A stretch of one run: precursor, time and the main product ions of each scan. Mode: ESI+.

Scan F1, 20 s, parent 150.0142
99.003 6
105.033 26
105.963 6
106.037 100
122.019 16
150.014 10

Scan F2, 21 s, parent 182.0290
116.966 14
130.982 16
144.997 12
156.997 7
159.013 100
176.980 6

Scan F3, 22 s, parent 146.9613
61.991 4
68.098 4
97.008 8
107.031 5
116.966 8
119.049 6
119.085 9
122.019 6
123.964 13
124.015 100
132.977 7
142.026 15

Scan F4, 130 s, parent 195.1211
58.066 15
59.069 5
84.960 5
107.898 4
110.852 4
131.974 4
135.044 22
136.047 44
156.991 4
195.121 100

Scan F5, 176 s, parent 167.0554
84.960 100
102.970 23
120.981 13
143.997 5
149.045 4
167.056 12

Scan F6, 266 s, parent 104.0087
58.066 16
60.987 6
62.929 10
78.997 14
95.049 4
97.008 100
99.003 7

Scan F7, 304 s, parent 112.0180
70.942 100
71.930 9
71.941 10
88.952 46
89.002 17
98.007 13
106.963 13

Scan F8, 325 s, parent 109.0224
67.055 10
67.935 38
68.943 4
72.937 6
77.001 9
77.999 10
81.070 4
86.006 53
87.004 100
90.948 6
95.012 6
96.010 8

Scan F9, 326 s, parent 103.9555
58.066 20
60.081 5
60.958 5
60.987 6
62.929 56
78.997 17
97.008 100
99.003 6

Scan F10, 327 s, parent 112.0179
70.942 100
71.941 6
88.952 50
89.002 31
98.007 19
106.963 15

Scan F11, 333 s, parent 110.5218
77.999 11
87.004 100
88.004 8
96.009 10

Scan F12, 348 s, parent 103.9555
58.066 26
60.081 10
60.987 9
62.929 69
78.997 16
97.008 100
99.003 11

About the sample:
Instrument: Q Exactive
Run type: blank
Method: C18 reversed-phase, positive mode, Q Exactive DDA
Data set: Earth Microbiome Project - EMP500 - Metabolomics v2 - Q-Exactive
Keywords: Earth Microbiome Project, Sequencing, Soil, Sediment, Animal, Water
